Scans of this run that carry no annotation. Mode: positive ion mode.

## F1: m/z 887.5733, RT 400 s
119.0598 270; 473.2320 63; 515.2411 266; 516.2455 98; 547.2695 68; 575.2645 999; 576.2675 397; 577.2684 78; 649.2148 141; 650.2147 48; 689.2449 127; 690.2509 66; 767.2923 238; 768.2971 112; 807.3217 199; 808.3268 105; 869.5575 72; 870.5636 57; 884.5936 54; 885.3738 379; 885.5576 804; 887.5710 679

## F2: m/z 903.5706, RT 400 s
277.2032 92; 439.3529 152; 515.2449 86; 519.2372 117; 520.2441 176; 547.2719 340; 548.2718 139; 575.2625 999; 576.2662 394; 577.2740 84; 593.2707 126; 605.2384 104; 606.2848 292; 661.3027 688; 662.3044 346; 663.3110 82; 885.5448 95; 886.5634 117; 899.6268 94; 900.6092 248; 901.6188 425; 903.5707 858

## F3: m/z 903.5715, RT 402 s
259.1570 157; 277.2021 100; 439.3546 262; 515.2405 126; 519.2385 125; 520.2422 185; 547.2696 279; 548.2758 168; 575.2649 999; 576.2665 390; 577.2717 92; 593.2806 106; 606.2837 211; 607.2896 122; 661.3024 676; 662.3053 284; 885.5591 148; 886.5541 96; 900.6334 112; 901.5612 352; 901.6062 284; 903.5695 942

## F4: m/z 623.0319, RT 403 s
289.9317 60; 329.9502 38; 331.9431 90; 333.9397 44; 351.9515 83; 353.9453 46; 373.9566 41; 393.9634 220; 395.9604 61; 413.9704 130; 415.9661 122; 455.9824 175; 457.9796 59; 475.9895 185; 477.9850 336; 478.9873 40; 540.0043 932; 541.0054 100; 558.0155 303; 623.0319 999

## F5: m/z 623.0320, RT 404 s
289.9326 51; 291.9280 40; 331.9438 105; 351.9516 77; 373.9565 39; 393.9640 193; 395.9596 39; 413.9714 100; 415.9651 112; 455.9841 148; 457.9788 53; 475.9900 213; 477.9864 342; 540.0036 846; 541.0063 82; 558.0163 271; 623.0316 999

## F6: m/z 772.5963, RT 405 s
121.0755 122; 131.0616 101; 135.0932 83; 184.0533 323; 245.2128 86; 247.2291 87; 257.2121 283; 274.2389 328; 275.2249 704; 276.2261 116; 280.2505 197; 282.2669 120; 292.2526 451; 293.2502 103; 300.2789 999; 301.2809 165; 310.2629 121; 556.5047 164; 574.5206 420; 575.5261 209; 592.5291 392; 593.5371 150

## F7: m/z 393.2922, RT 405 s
149.0005 999; 150.0042 123; 267.1610 52; 281.1640 42; 391.2930 41; 393.2927 284

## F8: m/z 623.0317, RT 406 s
289.9320 71; 331.9447 93; 351.9524 75; 353.9461 40; 373.9568 43; 393.9629 214; 395.9597 39; 413.9716 109; 415.9670 137; 455.9825 163; 457.9796 62; 475.9903 192; 477.9866 336; 540.0040 915; 541.0050 87; 558.0148 287; 623.0306 999

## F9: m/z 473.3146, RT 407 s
106.0217 74; 249.0533 238; 305.1190 579; 306.1225 83; 361.1847 999; 362.1891 243; 417.2490 167; 471.3411 59

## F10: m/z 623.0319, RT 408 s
269.9248 45; 289.9323 42; 290.9149 37; 329.9488 38; 331.9439 95; 351.9501 64; 353.9450 43; 393.9646 185; 395.9615 39; 413.9708 107; 415.9666 127; 455.9821 155; 457.9758 43; 475.9897 190; 477.9856 328; 540.0040 924; 541.0073 94; 558.0156 297; 559.0170 42; 623.0312 999

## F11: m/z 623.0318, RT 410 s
289.9312 51; 331.9452 114; 351.9516 61; 353.9479 35; 393.9640 183; 413.9703 134; 415.9671 92; 455.9823 148; 457.9788 47; 475.9904 168; 477.9854 325; 478.9813 44; 540.0042 846; 541.0050 93; 558.0141 277; 623.0314 999

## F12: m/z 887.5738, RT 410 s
473.2287 44; 515.2422 161; 516.2457 68; 547.2695 49; 575.2640 632; 576.2676 236; 577.2687 55; 869.5657 51; 885.5571 999; 887.5707 621

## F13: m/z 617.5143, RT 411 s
95.0566 57; 109.0750 57; 177.0338 54; 331.9441 119; 333.9425 49; 351.9485 59; 393.9661 155; 413.3702 50; 413.9732 110; 415.9662 139; 455.9828 155; 457.9795 56; 475.9895 226; 477.9852 351; 505.4199 110; 506.4259 54; 519.4001 51; 525.4640 110; 540.0048 910; 558.0132 267; 599.5026 145; 617.5149 999

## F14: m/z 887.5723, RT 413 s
515.2419 138; 516.2461 50; 547.2684 41; 575.2639 518; 576.2676 221; 577.2723 45; 869.5625 42; 885.5574 999; 887.5696 620

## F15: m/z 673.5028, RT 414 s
313.2671 7; 319.2134 117; 320.2181 31; 321.2254 17; 337.2617 8; 375.2427 65; 376.2477 21; 377.2584 25; 670.4753 12; 671.4867 149; 673.5017 999

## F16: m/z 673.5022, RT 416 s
319.2149 161; 320.2183 35; 375.2433 102; 376.2463 23; 377.2577 25; 671.4861 438; 673.5019 999

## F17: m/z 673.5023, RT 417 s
319.2148 187; 320.2191 49; 375.2449 131; 671.4875 999; 673.5019 725

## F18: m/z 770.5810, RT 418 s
94.0357 167; 105.0420 113; 181.1391 166; 184.0554 154; 278.2354 337; 290.2370 999; 291.2199 297; 300.2783 195; 308.2475 342; 376.3120 168; 392.3435 130; 572.5027 406; 573.5024 146; 574.5148 109; 590.5117 797; 591.5142 303; 592.5214 109; 599.5020 224; 752.5696 165; 755.5858 114; 767.4891 108; 767.5471 111

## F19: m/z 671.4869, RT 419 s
95.0597 8; 133.0775 5; 135.0943 6; 149.1124 8; 191.0884 9; 251.2236 7; 313.2640 11; 319.2150 135; 320.2148 39; 375.2449 116; 376.2482 24; 377.2531 7; 412.3647 6; 413.2328 7; 632.4821 6; 650.6009 6; 654.5092 6; 668.4615 14; 669.4025 9; 669.4672 33; 669.5145 15; 671.4861 999

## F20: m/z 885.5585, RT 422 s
459.2162 23; 473.2306 36; 487.2472 24; 515.2415 150; 516.2430 46; 547.2691 44; 548.2747 20; 575.2640 479; 576.2672 161; 577.2690 27; 593.2745 34; 825.5314 26; 827.5506 28; 869.5655 34; 870.5604 21; 882.6154 21; 883.6045 33; 885.5581 999

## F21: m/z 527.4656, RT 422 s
83.0546 169; 95.0565 220; 97.0723 137; 109.0729 157; 121.0755 282; 123.0912 166; 125.0701 171; 135.0925 354; 139.0887 172; 149.1093 370; 153.1050 178; 163.1271 242; 219.1947 640; 237.2060 999; 238.2105 200; 255.2165 147; 268.2868 169; 473.4324 137; 524.4028 145; 524.5762 267; 525.4085 140; 525.5767 148

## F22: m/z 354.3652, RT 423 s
88.0445 26; 102.0637 17; 284.2826 415; 285.2879 76; 354.3650 999

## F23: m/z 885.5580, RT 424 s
459.2156 20; 473.2301 30; 515.2424 127; 516.2457 47; 547.2698 51; 548.2722 20; 575.2640 443; 576.2680 140; 577.2706 26; 593.2761 26; 825.5329 30; 826.5402 19; 827.5477 19; 869.5631 31; 870.5637 25; 883.5998 28; 885.5579 999

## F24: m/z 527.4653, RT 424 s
81.0383 183; 95.0568 306; 97.0726 242; 107.0577 220; 109.0736 299; 121.0766 288; 123.0909 189; 125.0699 191; 135.0926 380; 149.1098 328; 153.1044 161; 163.1277 277; 219.1948 473; 237.2061 999; 268.2880 235; 296.3202 178; 473.4296 260; 491.4424 172; 524.4099 430; 524.5731 372; 525.4064 318; 525.5782 276

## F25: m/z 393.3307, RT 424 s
95.0560 70; 109.0010 486; 115.0129 89; 121.0744 59; 127.0141 999; 128.0176 69; 133.0787 49; 141.0310 96; 145.0783 60; 147.0945 53; 149.1103 53; 155.0476 63; 159.0934 54; 169.0664 156; 183.0814 127; 197.0976 155; 211.1157 61; 225.1329 104; 239.1495 101; 253.1649 86; 267.1861 53; 281.1972 81

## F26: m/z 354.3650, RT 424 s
88.0460 26; 102.0635 32; 284.2836 424; 285.2873 58; 354.3643 999

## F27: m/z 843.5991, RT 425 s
184.0533 27; 211.0751 14; 227.1120 11; 279.2164 13; 319.2132 41; 529.3431 17; 545.3452 75; 546.3442 25; 547.3607 98; 548.3603 28; 655.4922 51; 656.4966 27; 657.5086 22; 825.5886 26; 826.5958 19; 827.6044 27; 828.6104 13; 839.5607 12; 840.5730 56; 841.5841 274; 843.5985 999

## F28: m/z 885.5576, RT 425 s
459.2135 18; 473.2307 27; 515.2429 117; 516.2448 43; 547.2680 43; 575.2649 407; 576.2679 153; 577.2707 20; 609.2707 21; 825.5352 31; 826.5392 18; 827.5476 28; 869.5630 31; 870.5656 22; 883.5989 25; 885.5579 999

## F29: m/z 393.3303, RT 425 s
81.0386 55; 95.0564 74; 97.0717 72; 109.0017 390; 115.0129 74; 126.0285 47; 127.0144 999; 128.0178 64; 141.0323 91; 149.0010 52; 155.0484 43; 165.0688 42; 169.0681 123; 183.0812 97; 197.0999 93; 211.1176 83; 225.1324 95; 239.1487 45; 253.1650 90; 267.1835 53; 281.1971 52; 295.2088 42

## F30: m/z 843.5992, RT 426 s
319.2147 40; 529.3506 13; 545.3423 88; 546.3452 31; 547.3589 61; 548.3625 24; 653.4798 16; 655.4913 53; 656.4915 27; 657.5050 16; 825.5886 20; 827.5901 16; 840.5719 41; 841.5833 312; 843.5989 999

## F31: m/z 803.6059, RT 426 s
95.0562 235; 125.0696 228; 153.1061 295; 171.0835 166; 183.1197 630; 184.0544 911; 227.1131 983; 251.2227 474; 261.2054 210; 279.2190 790; 280.2262 173; 353.2605 346; 489.3549 309; 507.3642 743; 508.3676 271; 523.3609 974; 524.3645 381; 615.4988 669; 616.5013 366; 785.5886 255; 800.5735 751; 801.5797 999

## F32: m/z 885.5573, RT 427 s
459.2136 17; 473.2304 23; 487.2464 18; 515.2418 88; 516.2434 33; 547.2690 44; 548.2720 15; 575.2640 330; 576.2682 117; 577.2686 17; 593.2775 21; 825.5334 33; 826.5400 16; 827.5462 36; 869.5634 39; 883.6203 22; 885.5571 999

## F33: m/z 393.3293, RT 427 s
83.0536 53; 95.0565 79; 97.0715 45; 109.0014 368; 109.0751 74; 115.0117 108; 127.0142 999; 128.0174 120; 135.0941 51; 141.0305 42; 145.0788 57; 155.0467 85; 159.0933 118; 169.0649 116; 183.0821 99; 197.0997 81; 211.1160 73; 225.1340 51; 239.1492 75; 253.1680 75; 267.1824 66; 393.3265 102

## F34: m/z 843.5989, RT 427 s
319.2154 60; 545.3429 110; 546.3483 39; 547.3609 58; 653.4789 28; 655.4921 57; 840.5788 62; 841.5834 671; 843.5973 999

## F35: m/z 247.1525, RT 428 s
107.0322 130; 124.0615 999; 125.0634 97; 148.0650 289; 165.0922 54

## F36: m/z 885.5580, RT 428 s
459.2138 12; 473.2289 21; 487.2445 13; 515.2418 93; 516.2474 27; 547.2690 31; 575.2643 284; 576.2691 109; 577.2722 20; 593.2755 15; 609.2635 13; 825.5359 35; 826.5382 13; 827.5509 29; 828.5601 13; 869.5607 33; 870.5672 14; 883.6055 25; 885.5568 999

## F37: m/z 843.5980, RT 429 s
184.0527 45; 319.2151 70; 545.3436 177; 546.3478 46; 547.3561 44; 653.4770 51; 655.4919 51; 840.5726 75; 841.5838 999; 843.5980 947

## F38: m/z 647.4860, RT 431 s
89.0302 19; 95.0552 21; 97.0360 26; 109.0724 27; 123.0917 19; 159.0944 22; 167.0830 20; 177.0354 28; 184.0533 30; 191.1241 20; 221.1004 31; 313.2668 42; 335.2103 117; 336.2097 25; 337.2324 26; 389.2257 31; 391.2362 59; 491.3624 27; 559.4493 20; 644.4594 123; 645.4698 252; 647.4851 999

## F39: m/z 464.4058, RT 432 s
81.0384 52; 95.0566 93; 109.0730 89; 121.0737 50; 123.0928 52; 149.1091 50; 153.0338 63; 165.0369 54; 177.0701 69; 208.1525 51; 226.1642 169; 236.1492 147; 254.1629 192; 292.2900 77; 299.0534 49; 418.3964 90; 419.4067 48; 436.4093 403; 437.4127 243; 446.3959 231; 447.3981 120; 464.4055 999

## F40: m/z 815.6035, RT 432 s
184.0550 90; 227.1147 18; 251.2233 20; 279.2195 24; 319.2155 57; 333.1925 20; 335.2105 18; 505.3474 22; 517.3486 125; 518.3515 25; 519.3633 66; 520.3677 28; 521.3473 20; 627.4912 20; 634.5778 44; 652.5860 24; 655.4926 62; 656.4955 17; 689.4652 18; 812.5718 48; 813.5885 331; 815.6040 999

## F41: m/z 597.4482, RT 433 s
95.0558 20; 109.0755 24; 135.0567 17; 135.0926 24; 290.2370 25; 308.2530 18; 311.2836 34; 340.3479 16; 411.3582 47; 443.3412 20; 487.3746 49; 497.2737 23; 594.2817 31; 594.4382 31; 594.5070 25; 594.5737 21; 595.2799 22; 595.3406 19; 595.3827 32; 595.4366 57; 595.5087 25; 597.4477 999

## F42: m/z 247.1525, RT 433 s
83.0291 41; 107.0324 102; 124.0617 999; 148.0648 165; 165.0934 94

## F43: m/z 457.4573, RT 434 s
67.0198 64; 69.0366 54; 79.0217 51; 81.0388 269; 83.0551 58; 95.0563 999; 96.0612 115; 97.0718 88; 109.0738 480; 111.0895 85; 113.0693 143; 123.0912 261; 137.1087 174; 153.0333 64; 165.0698 72; 165.1398 63; 403.4226 217; 404.4271 69; 411.3542 168; 421.4392 51; 454.4389 60; 455.3286 87

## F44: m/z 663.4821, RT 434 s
193.0999 145; 198.0300 120; 251.1119 210; 307.1392 127; 351.1998 160; 352.3831 273; 407.2745 177; 489.3450 131; 491.3704 150; 495.2650 243; 496.2717 163; 507.3631 999; 508.3640 242; 509.3676 129; 545.3814 131; 551.3294 126; 563.3893 957; 564.3921 391; 660.4838 238; 660.5305 118; 661.4985 784; 663.4751 685

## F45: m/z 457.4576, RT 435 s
67.0211 62; 69.0376 44; 81.0385 312; 83.0550 143; 85.0709 45; 93.0407 42; 95.0563 999; 96.0594 76; 97.0724 168; 109.0740 521; 111.0891 133; 113.0695 132; 123.0911 326; 125.1061 53; 137.1082 158; 151.1281 64; 403.4252 179; 404.4258 75; 411.3547 128; 421.4338 56; 438.3320 43

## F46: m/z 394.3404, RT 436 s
93.0402 7; 95.0566 11; 97.0719 7; 105.0418 10; 109.0732 12; 119.0611 6; 123.0902 5; 133.0685 8; 134.0723 123; 135.0756 16; 145.0766 17; 159.0933 6; 173.1124 5; 185.1106 7; 211.1277 8; 213.1487 6; 253.1790 6; 322.2415 30; 323.2517 27; 324.2599 7; 392.2811 5; 394.3401 999

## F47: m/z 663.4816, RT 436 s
109.0746 117; 177.0347 105; 211.0423 182; 223.1108 99; 251.1120 174; 307.1404 125; 352.3851 185; 383.2371 149; 407.2683 252; 491.3730 103; 492.3776 120; 495.2655 198; 507.3636 999; 508.3644 343; 545.3819 122; 551.3214 101; 563.3880 598; 564.3959 213; 660.4727 188; 661.4634 359; 661.5025 615; 663.4770 456

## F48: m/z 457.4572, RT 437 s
67.0214 78; 69.0364 68; 81.0387 379; 83.0545 106; 85.0698 43; 95.0561 999; 96.0599 81; 97.0723 181; 109.0739 491; 111.0889 66; 113.0699 98; 123.0910 351; 137.1091 140; 151.1251 95; 403.4220 168; 404.4273 47; 411.3568 66; 421.4331 62

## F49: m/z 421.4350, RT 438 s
81.0381 53; 95.0571 96; 109.0738 97; 125.0338 53; 135.0942 49; 141.0319 46; 153.0329 999; 154.0367 119; 419.3431 99

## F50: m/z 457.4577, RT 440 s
67.0211 99; 69.0368 47; 81.0392 290; 83.0551 111; 95.0564 999; 96.0599 90; 97.0728 197; 109.0743 481; 110.0775 57; 111.0903 107; 113.0691 112; 123.0914 284; 137.1087 154; 151.1255 100; 403.4237 165; 404.4235 42; 421.4345 68

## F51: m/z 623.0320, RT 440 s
269.9238 40; 289.9313 63; 290.9162 39; 291.9266 39; 331.9445 102; 351.9521 67; 353.9463 45; 373.9569 46; 393.9631 191; 413.9710 107; 415.9666 122; 455.9822 165; 457.9773 58; 475.9904 196; 477.9852 356; 540.0036 928; 541.0067 102; 558.0132 280; 623.0312 999

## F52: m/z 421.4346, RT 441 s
95.0560 148; 109.0746 130; 111.0920 48; 114.0999 46; 121.0755 66; 123.0917 65; 125.0340 65; 135.0930 58; 137.1079 50; 153.0321 999; 154.0366 86; 161.1112 48; 419.3422 87

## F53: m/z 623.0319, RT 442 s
287.9361 50; 289.9320 77; 290.9138 46; 291.9280 43; 331.9429 124; 351.9527 90; 353.9478 51; 373.9568 44; 393.9643 214; 395.9603 58; 413.9708 160; 415.9658 126; 455.9832 183; 457.9775 47; 475.9916 220; 477.9854 371; 478.9860 42; 540.0037 923; 541.0074 94; 558.0151 322; 621.4511 53; 623.0309 999

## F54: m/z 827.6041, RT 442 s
184.0525 14; 195.0815 13; 229.1298 18; 277.2045 13; 319.2156 30; 491.3628 20; 529.3461 77; 530.3563 27; 531.3618 124; 532.3664 42; 559.3551 16; 599.4981 15; 655.4913 65; 656.4949 19; 657.5024 39; 658.5078 13; 771.6258 14; 772.6189 12; 823.5709 17; 824.5755 54; 825.5853 255; 827.6041 999

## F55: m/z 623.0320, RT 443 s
269.9260 39; 289.9330 79; 291.9263 40; 311.9370 40; 331.9456 124; 333.9382 44; 351.9521 74; 353.9461 44; 373.9574 47; 393.9637 208; 413.9707 138; 415.9677 125; 455.9852 169; 457.9780 57; 475.9892 213; 477.9854 387; 478.9859 48; 540.0034 893; 541.0068 81; 558.0154 294; 621.4495 91; 623.0314 999

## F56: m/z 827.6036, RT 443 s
251.2215 12; 319.2146 32; 320.2170 16; 529.3484 97; 530.3505 38; 531.3644 107; 532.3679 47; 655.4927 57; 656.4984 19; 657.5126 21; 771.6194 12; 823.5650 13; 824.5741 33; 825.5854 251; 827.6033 999

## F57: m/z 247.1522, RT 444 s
107.0325 105; 124.0616 999; 125.0651 75; 148.0638 268; 165.0912 48

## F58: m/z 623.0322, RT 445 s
269.9248 37; 287.9369 40; 289.9324 74; 290.9159 45; 331.9449 121; 351.9507 77; 353.9465 55; 373.9571 55; 393.9641 208; 395.9594 41; 413.9709 129; 415.9666 123; 455.9829 211; 457.9788 69; 475.9897 220; 477.9857 384; 478.9847 37; 540.0037 903; 541.0056 112; 558.0150 308; 621.4473 131; 623.0316 999

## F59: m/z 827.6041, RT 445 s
319.2160 51; 529.3479 129; 530.3512 35; 531.3624 97; 532.3656 23; 653.4724 29; 655.4938 59; 657.4962 22; 824.5678 20; 825.5878 435; 827.6035 999

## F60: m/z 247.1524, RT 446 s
107.0321 78; 124.0610 999; 125.0642 88; 148.0646 131; 165.0891 110; 189.0967 42

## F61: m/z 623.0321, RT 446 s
125.9665 41; 269.9248 46; 287.9336 45; 289.9317 60; 290.9151 43; 291.9273 48; 329.9479 43; 331.9442 123; 351.9524 70; 353.9462 47; 393.9639 210; 413.9712 116; 415.9687 144; 455.9835 181; 457.9785 61; 475.9893 197; 477.9859 377; 540.0048 921; 541.0078 95; 558.0148 313; 621.4515 106; 623.0318 999

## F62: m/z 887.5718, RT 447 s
515.2416 50; 547.2657 107; 575.2640 322; 576.2663 142; 593.2749 81; 607.2532 60; 825.5352 51; 827.5532 50; 885.5579 999; 887.5718 914

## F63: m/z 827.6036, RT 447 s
319.2160 60; 529.3478 192; 530.3500 54; 531.3581 70; 653.4754 47; 655.4911 79; 825.5885 999; 827.6044 955

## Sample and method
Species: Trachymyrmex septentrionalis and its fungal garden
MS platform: impact HD
Latitude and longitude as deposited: 39.87 N, 74.53 W
Material: fungus garden
Extract: dichloromethane:methanol 2:1
Project: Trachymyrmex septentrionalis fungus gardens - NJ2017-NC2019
